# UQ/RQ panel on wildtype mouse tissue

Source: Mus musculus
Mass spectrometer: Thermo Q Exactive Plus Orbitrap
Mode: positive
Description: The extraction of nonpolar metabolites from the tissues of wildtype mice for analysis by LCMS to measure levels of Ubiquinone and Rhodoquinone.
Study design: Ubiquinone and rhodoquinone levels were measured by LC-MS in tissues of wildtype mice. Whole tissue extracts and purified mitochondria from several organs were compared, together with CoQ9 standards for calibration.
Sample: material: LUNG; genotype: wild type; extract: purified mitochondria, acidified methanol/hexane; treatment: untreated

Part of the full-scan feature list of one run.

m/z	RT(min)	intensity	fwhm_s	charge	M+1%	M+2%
925.729	4.45	3.0e4	6	-	-	-
876.655	4.45	2.6e4	14	-	-	-
632.636	4.45	2.5e4	11	-	-	-
870.721	4.45	2.4e4	11	-	-	-
967.654	4.45	2.3e4	5	-	-	-
635.552	4.45	1.8e4	3	-	-	-
699.044	4.45	1.7e4	6	-	-	-
690.036	4.45	1.5e4	4	-	-	-
693.429	4.46	3.4e4	6	-	-	-
853.715	4.46	2.5e4	4	-	-	-
939.729	4.46	2.4e4	7	-	-	-
650.587	4.47	4.0e4	2	-	-	-
753.494	4.47	4.0e4	4	-	-	-
692.611	4.47	3.8e4	9	-	-	-
664.580	4.47	3.3e4	4	-	-	-
825.690	4.47	2.8e4	5	-	-	-
896.727	4.48	5.9e4	9	-	-	-
771.618	4.48	4.5e4	12	-	-	-
886.688	4.48	3.1e4	12	-	-	-
654.575	4.49	6.1e4	5	-	-	-
704.607	4.49	3.0e4	9	-	-	-
643.366	4.49	2.7e4	7	-	-	-
781.681	4.49	2.5e4	7	-	-	-
983.739	4.49	1.9e4	7	-	-	-
725.640	4.49	1.8e4	4	-	-	-
824.676	4.50	6.1e4	5	-	-	-
722.625	4.50	5.3e4	10	1	52	-
622.585	4.50	4.8e4	4	-	-	-
812.655	4.50	4.7e4	4	-	-	-
751.649	4.50	4.1e4	4	-	-	-
809.697	4.50	2.8e4	5	-	-	-
726.596	4.51	5.6e4	4	-	-	-
620.535	4.51	5.6e4	9	-	-	-
818.604	4.51	5.6e4	4	-	-	-
859.692	4.51	4.7e4	8	-	-	-
669.421	4.51	4.4e4	5	-	-	-
944.716	4.51	4.4e4	9	-	-	-
698.556	4.51	4.3e4	7	-	-	-
971.762	4.51	4.3e4	11	-	-	-
820.705	4.51	4.0e4	4	1	46	-
964.741	4.51	3.6e4	9	-	-	-
813.509	4.51	3.4e4	4	-	-	-
854.715	4.51	2.9e4	7	-	-	-
604.452	4.51	2.5e4	4	-	-	-
704.507	4.51	2.3e4	11	-	-	-
994.749	4.51	2.3e4	7	-	-	-
733.405	4.52	5.6e4	2	-	-	-
868.711	4.52	5.4e4	11	-	-	-
853.733	4.52	5.3e4	7	-	-	-
718.544	4.52	4.8e4	2	-	-	-
782.522	4.52	4.4e4	2	-	-	-
809.556	4.52	4.3e4	4	-	-	-
807.554	4.52	4.1e4	5	-	-	-
879.764	4.52	4.0e4	9	-	-	-
848.624	4.52	3.4e4	5	-	-	-
792.551	4.52	2.7e4	4	-	-	-
998.806	4.52	2.3e4	5	-	-	-
981.741	4.52	1.9e4	13	-	-	-
801.666	4.53	6.1e4	4	-	-	-
913.714	4.53	6.0e4	4	-	-	-
927.751	4.53	5.8e4	6	-	-	-
879.578	4.53	5.3e4	3	-	-	-
945.727	4.53	4.6e4	6	1	93	-
747.541	4.53	4.3e4	8	-	-	-
863.604	4.53	3.9e4	6	-	-	-
746.421	4.53	3.8e4	2	-	-	-
748.528	4.53	3.7e4	6	-	-	-
932.693	4.53	3.6e4	6	1	84	-
873.646	4.53	3.5e4	9	-	-	-
907.619	4.53	3.4e4	5	-	-	-
693.462	4.53	3.2e4	3	-	-	-
991.754	4.53	2.4e4	5	-	-	-
828.671	4.54	6.2e4	8	-	-	-
926.775	4.54	5.6e4	4	-	-	-
842.686	4.54	5.6e4	7	-	-	-
606.562	4.54	4.3e4	7	-	-	-
887.683	4.54	4.1e4	7	-	-	-
875.629	4.54	4.1e4	4	-	-	-
876.637	4.54	3.8e4	5	-	-	-
807.696	4.54	3.4e4	8	-	-	-
935.713	4.54	3.4e4	4	-	-	-
997.789	4.54	2.9e4	7	-	-	-
983.703	4.54	2.9e4	4	-	-	-
972.761	4.55	5.4e4	9	1	72	58
964.790	4.55	5.4e4	4	-	-	-
834.727	4.55	5.4e4	7	-	-	-
943.732	4.55	5.3e4	12	-	-	-
916.681	4.55	5.2e4	6	-	-	-
775.578	4.55	4.8e4	7	-	-	-
873.759	4.55	4.7e4	4	-	-	-
903.816	4.55	4.3e4	4	-	-	-
849.606	4.55	4.3e4	7	-	-	-
881.777	4.55	4.2e4	2	-	-	-
976.765	4.55	4.1e4	5	-	-	-
996.804	4.55	4.1e4	6	-	-	-
854.742	4.55	4.0e4	4	-	-	-
846.757	4.55	3.9e4	4	-	-	-
846.639	4.55	3.8e4	3	-	-	-
653.549	4.55	3.8e4	6	-	-	-
735.512	4.55	3.7e4	2	-	-	-
772.487	4.55	3.1e4	6	-	-	-
821.724	4.55	2.8e4	5	-	-	-
718.621	4.55	2.3e4	9	-	-	-
678.172	4.55	1.7e4	7	-	-	-
740.620	4.56	6.0e4	4	-	-	-
952.778	4.56	5.9e4	9	-	-	-
924.768	4.56	5.8e4	10	-	-	-
682.604	4.56	5.6e4	5	-	-	-
909.711	4.56	5.1e4	4	-	-	-
650.610	4.56	5.0e4	3	1	54	-
678.601	4.56	4.9e4	7	-	-	-
723.500	4.56	4.8e4	6	-	-	-
930.709	4.56	4.8e4	7	-	-	-
671.576	4.56	4.6e4	7	-	-	-
840.665	4.56	4.5e4	5	-	-	-
776.667	4.56	4.3e4	5	-	-	-
980.800	4.56	4.2e4	2	-	-	-
819.601	4.56	4.1e4	7	-	-	-
849.767	4.56	3.9e4	6	-	-	-
723.651	4.56	2.7e4	7	-	-	-
949.783	4.56	2.5e4	4	-	-	-
757.476	4.56	2.4e4	5	-	-	-
777.681	4.56	2.4e4	6	-	-	-
987.762	4.56	2.3e4	3	-	-	-
910.755	4.57	5.7e4	6	-	-	-
697.218	4.57	3.5e4	8	1	48	48
979.776	4.57	2.5e4	6	-	-	-
989.722	4.57	2.4e4	4	-	-	-
749.658	4.57	1.6e4	6	-	-	-
754.647	4.58	5.2e4	8	-	-	-
838.626	4.58	4.6e4	6	-	-	-
707.632	4.58	4.2e4	8	-	-	-
767.532	4.58	3.5e4	5	-	-	-
667.471	4.58	3.3e4	4	-	-	-
649.585	4.59	3.1e4	3	-	-	-
968.796	4.59	2.4e4	2	-	-	-
705.627	4.59	1.9e4	6	-	-	-
908.752	4.60	5.8e4	3	-	-	-
956.873	4.60	5.7e4	4	-	-	-
765.690	4.60	4.3e4	5	-	-	-
827.693	4.60	4.3e4	3	-	-	-
727.621	4.60	4.1e4	4	-	-	-
732.638	4.60	3.7e4	5	-	-	-
754.512	4.60	1.8e4	4	-	-	-
669.625	4.60	1.4e4	4	-	-	-
627.453	4.61	4.6e4	4	-	-	-
796.681	4.61	3.5e4	3	-	-	-
914.738	4.61	3.2e4	4	1	90	-
957.854	4.61	2.8e4	4	-	-	-
668.613	4.62	4.6e4	5	-	-	-
744.592	4.62	3.6e4	6	-	-	-
811.676	4.62	3.2e4	3	-	-	-
848.751	4.62	2.5e4	5	-	-	-
763.678	4.62	1.4e4	4	-	-	-
672.519	4.63	5.1e4	5	-	-	-
938.781	4.63	3.8e4	4	-	-	-
865.737	4.63	3.2e4	4	-	-	-
608.490	4.63	2.9e4	4	-	-	-
966.778	4.63	2.5e4	4	-	-	-
868.749	4.64	5.6e4	6	-	-	-
688.603	4.64	5.5e4	4	1	58	-
930.729	4.64	4.5e4	3	-	-	-
632.471	4.64	4.2e4	3	-	-	-
702.544	4.64	3.7e4	2	-	-	-
774.446	4.64	3.6e4	7	-	-	-
860.695	4.64	3.3e4	4	-	-	-
881.748	4.64	3.2e4	4	-	-	-
621.974	4.64	3.0e4	2	-	-	-
797.531	4.64	2.5e4	3	-	-	-
931.235	4.64	2.5e4	2	-	-	-
931.734	4.65	6.1e4	3	-	-	-
880.764	4.65	5.8e4	5	-	-	-
919.723	4.65	5.5e4	3	-	-	-
926.794	4.65	5.1e4	8	-	-	-
885.681	4.65	5.1e4	4	-	-	-
634.981	4.65	4.7e4	2	1	43	-
886.692	4.65	4.6e4	5	1	87	-
798.667	4.65	4.5e4	4	-	-	-
746.648	4.65	3.9e4	3	-	-	-
828.689	4.65	3.9e4	4	-	-	-
923.775	4.65	3.8e4	3	-	-	-
928.764	4.65	3.5e4	4	-	-	-
771.644	4.65	3.4e4	3	-	-	-
670.541	4.65	3.3e4	2	-	-	-
650.435	4.65	3.2e4	3	-	-	-
856.686	4.65	3.0e4	5	-	-	-
813.507	4.65	2.8e4	4	-	-	-
717.543	4.65	2.5e4	5	-	-	-
837.719	4.65	2.4e4	3	-	-	-
689.504	4.66	6.1e4	3	-	-	-
805.571	4.66	4.3e4	3	-	-	-
810.560	4.67	3.8e4	6	-	-	-
927.262	4.67	3.7e4	2	2	99	-
643.371	4.67	3.2e4	8	-	-	-
632.633	4.67	3.2e4	6	-	-	-
645.364	4.68	4.1e4	2	-	-	-
948.744	4.70	6.2e4	7	-	-	-
737.645	4.70	5.2e4	8	-	-	-
756.348	4.70	4.1e4	5	-	-	-
606.389	4.71	5.9e4	4	-	-	-
855.333	4.71	5.8e4	5	-	-	-
857.330	4.71	4.5e4	5	-	-	-
788.618	4.73	5.8e4	3	-	-	-
669.417	4.73	4.9e4	2	1	47	-
611.462	4.74	3.1e4	5	-	-	-
748.545	4.75	4.7e4	5	-	-	-
642.505	4.75	4.4e4	8	-	-	-
735.533	4.75	3.2e4	7	-	-	-
672.521	4.75	3.2e4	4	-	-	-
894.718	4.76	6.1e4	10	-	-	-
628.498	4.76	4.9e4	3	-	-	-
605.524	4.76	4.0e4	4	-	-	-
782.655	4.77	5.5e4	4	-	-	-
783.644	4.77	5.1e4	7	-	-	-
959.756	4.77	4.6e4	4	-	-	-
650.611	4.77	4.3e4	3	-	-	-
859.699	4.77	3.9e4	4	-	-	-
636.597	4.77	3.8e4	2	1	65	-
639.486	4.77	3.4e4	3	1	63	-
873.724	4.77	2.3e4	3	-	-	-
690.531	4.77	1.7e4	4	-	-	-
720.530	4.77	1.5e4	9	-	-	-
785.673	4.78	6.1e4	5	-	-	-
716.635	4.78	4.7e4	4	1	62	-
871.702	4.78	4.3e4	6	-	-	-
743.631	4.78	4.1e4	4	-	-	-
635.460	4.78	3.8e4	10	-	-	-
846.629	4.78	3.4e4	5	-	-	-
780.696	4.78	3.2e4	7	-	-	-
820.724	4.78	3.2e4	9	-	-	-
835.586	4.78	3.0e4	5	-	-	-
767.533	4.78	2.0e4	10	-	-	-
985.764	4.78	2.0e4	6	-	-	-
813.504	4.78	1.5e4	4	-	-	-
692.645	4.79	4.8e4	6	1	41	-
742.631	4.79	4.7e4	5	-	-	-
658.496	4.79	4.5e4	7	-	-	-
633.485	4.79	3.9e4	4	-	-	-
830.669	4.79	3.5e4	7	-	-	-
853.725	4.79	2.9e4	5	-	-	-
874.767	4.79	2.9e4	5	1	55	-
718.644	4.79	2.4e4	5	-	-	-
725.621	4.79	2.2e4	6	-	-	-
747.572	4.80	5.6e4	6	-	-	-
608.502	4.80	5.3e4	4	1	45	-
915.721	4.80	5.3e4	6	1	61	-
658.505	4.80	5.0e4	7	-	-	-
911.720	4.80	5.0e4	14	-	-	-
719.532	4.80	4.9e4	6	-	-	-
815.667	4.80	4.8e4	6	1	68	-
689.519	4.80	4.4e4	5	-	-	-
764.687	4.80	4.3e4	4	-	-	-
789.603	4.80	4.3e4	6	-	-	-
910.761	4.80	4.0e4	4	-	-	-
948.761	4.80	3.7e4	4	-	-	-
947.761	4.80	3.6e4	7	-	-	-
857.700	4.80	3.6e4	11	-	-	-
660.492	4.80	3.6e4	23	-	-	-
636.995	4.80	3.5e4	2	-	-	-
619.531	4.80	3.3e4	6	-	-	-
624.487	4.80	2.7e4	3	-	-	-
955.775	4.80	2.6e4	7	-	-	-
825.696	4.80	2.4e4	6	-	-	-
852.718	4.80	2.3e4	8	-	-	-
609.391	4.80	2.2e4	6	-	-	-
623.990	4.80	2.0e4	3	-	-	-
961.758	4.80	2.0e4	4	-	-	-
608.594	4.80	1.6e4	4	-	-	-
897.739	4.81	5.7e4	20	-	-	-
698.597	4.81	5.4e4	6	-	-	-
896.733	4.81	5.3e4	13	-	-	-
922.755	4.81	5.1e4	6	1	73	46
941.742	4.81	4.9e4	9	1	81	-
730.565	4.81	4.9e4	4	-	-	-
600.470	4.81	4.8e4	17	-	-	-
908.748	4.81	4.6e4	4	-	-	-
722.659	4.81	4.3e4	17	1	52	-
871.718	4.81	4.3e4	7	-	-	-
702.533	4.81	4.2e4	15	-	-	-
867.706	4.81	4.0e4	4	-	-	-
868.708	4.81	3.9e4	11	-	-	-
884.717	4.81	3.8e4	7	-	-	-
686.551	4.81	3.8e4	5	-	-	-
685.564	4.81	3.8e4	2	-	-	-
855.724	4.81	3.7e4	7	-	-	-
652.618	4.81	3.4e4	7	-	-	-
918.714	4.81	3.4e4	7	-	-	-
796.685	4.81	3.4e4	6	-	-	-
766.668	4.81	3.4e4	5	1	62	73
938.755	4.81	3.3e4	6	-	-	-
902.686	4.81	3.2e4	22	-	-	-
774.680	4.81	3.1e4	3	-	-	-
891.680	4.81	2.9e4	5	-	-	-
967.779	4.81	2.9e4	3	1	90	-
706.632	4.81	2.8e4	4	-	-	-
802.656	4.81	2.7e4	7	-	-	-
903.740	4.81	2.4e4	4	-	-	-
940.763	4.81	2.3e4	7	-	-	-
882.732	4.81	2.3e4	8	-	-	-
864.763	4.81	2.2e4	6	-	-	-
606.460	4.81	2.0e4	3	-	-	-
693.462	4.81	1.9e4	9	-	-	-
984.766	4.81	1.8e4	5	-	-	-
697.629	4.81	1.7e4	5	-	-	-
739.512	4.82	6.0e4	4	-	-	-
941.731	4.82	5.9e4	9	1	67	-
841.687	4.82	4.8e4	11	-	-	-
650.618	4.82	4.0e4	5	-	-	-
694.633	4.82	4.0e4	7	-	-	-
727.615	4.82	3.9e4	11	-	-	-
778.707	4.82	3.9e4	10	-	-	-
860.669	4.82	3.5e4	7	-	-	-
740.641	4.82	3.5e4	6	-	-	-
885.716	4.82	3.5e4	5	-	-	-
741.639	4.82	3.4e4	4	-	-	-
682.611	4.82	3.2e4	5	-	-	-
822.737	4.82	3.0e4	7	-	-	-
720.656	4.82	3.0e4	6	-	-	-
797.668	4.82	2.9e4	6	-	-	-
969.746	4.82	2.5e4	7	1	86	-
817.686	4.82	2.3e4	5	-	-	-
864.640	4.82	2.1e4	4	-	-	-
739.642	4.82	2.1e4	6	-	-	-
642.212	4.82	1.5e4	7	-	-	-
745.609	4.83	6.1e4	2	-	-	-
644.496	4.83	6.1e4	92	-	-	-
843.687	4.83	6.0e4	11	-	-	-
858.675	4.83	5.6e4	9	-	-	-
621.432	4.83	5.4e4	12	-	-	-
806.728	4.83	5.3e4	5	-	-	-
883.711	4.83	4.2e4	14	-	-	-
857.675	4.83	4.2e4	6	-	-	-
704.528	4.83	3.7e4	7	-	-	-
641.598	4.83	3.3e4	9	-	-	-
604.600	4.83	2.8e4	5	-	-	-
643.369	4.83	2.7e4	41	-	-	-
924.785	4.83	2.7e4	8	-	-	-
726.600	4.83	2.4e4	6	-	-	-
818.470	4.83	2.3e4	31	-	-	-
734.667	4.83	2.1e4	4	-	-	-
821.727	4.83	2.1e4	6	-	-	-
991.718	4.83	1.7e4	10	-	-	-
848.746	4.84	6.0e4	5	1	56	-
672.614	4.84	5.5e4	5	1	52	20
624.604	4.84	5.3e4	14	1	42	-
640.601	4.84	4.8e4	3	-	-	-
672.527	4.84	4.3e4	293	-	-	-
738.653	4.84	3.1e4	7	-	-	-
835.572	4.84	2.3e4	5	-	-	-
707.655	4.84	1.9e4	8	-	-	-
662.606	4.84	1.9e4	7	-	-	-
890.770	4.84	1.7e4	6	-	-	-
653.505	4.85	5.9e4	4	1	57	-
743.590	4.85	3.9e4	3	-	-	-
910.722	4.85	3.3e4	4	-	-	-
862.618	4.85	2.4e4	4	-	-	-
665.638	4.85	2.0e4	5	-	-	-
847.620	4.86	5.6e4	9	-	-	-
892.683	4.86	5.3e4	6	-	-	-
838.563	4.86	4.7e4	4	-	-	-
730.432	4.86	4.7e4	7	-	-	-
728.607	4.86	4.5e4	4	-	-	-
631.558	4.86	4.3e4	4	-	-	-
869.717	4.86	4.2e4	16	-	-	-
885.700	4.86	4.0e4	9	-	-	-
834.603	4.86	3.8e4	6	-	-	-
733.507	4.86	3.2e4	4	-	-	-
710.652	4.86	2.9e4	17	-	-	-
642.493	4.86	2.0e4	4	-	-	-
854.574	4.86	1.9e4	10	-	-	-
874.645	4.86	1.5e4	7	-	-	-
766.529	4.87	5.0e4	259	-	-	-
730.652	4.87	4.7e4	4	1	55	-
765.657	4.87	4.1e4	2	-	-	-
791.676	4.87	4.0e4	4	-	-	-
777.570	4.87	3.5e4	12	-	-	-
748.543	4.87	3.0e4	20	-	-	-
663.756	4.87	2.8e4	4	-	-	-
825.681	4.87	2.4e4	4	1	83	-
933.703	4.87	2.0e4	6	-	-	-
708.711	4.87	1.6e4	4	-	-	-
837.720	4.87	1.4e4	4	-	-	-
776.565	4.88	3.4e4	10	-	-	-
667.455	4.88	3.3e4	2	-	-	-
664.692	4.88	2.9e4	4	-	-	-
664.270	4.88	2.9e4	4	-	-	-
844.700	4.88	2.7e4	4	-	-	-
715.630	4.88	2.6e4	4	-	-	-
865.631	4.88	2.6e4	5	-	-	-
811.552	4.88	2.4e4	7	-	-	-
977.759	4.88	1.9e4	4	-	-	-
657.578	4.88	1.8e4	5	-	-	-
673.529	4.88	1.6e4	5	-	-	-
640.491	4.88	1.6e4	4	-	-	-
880.607	4.88	1.5e4	10	-	-	-
601.553	4.88	1.4e4	4	-	-	-
801.421	4.90	5.9e4	2	-	-	-
834.709	4.90	4.8e4	4	-	-	-
762.686	4.90	4.8e4	7	1	47	-
804.710	4.90	3.7e4	5	-	-	-
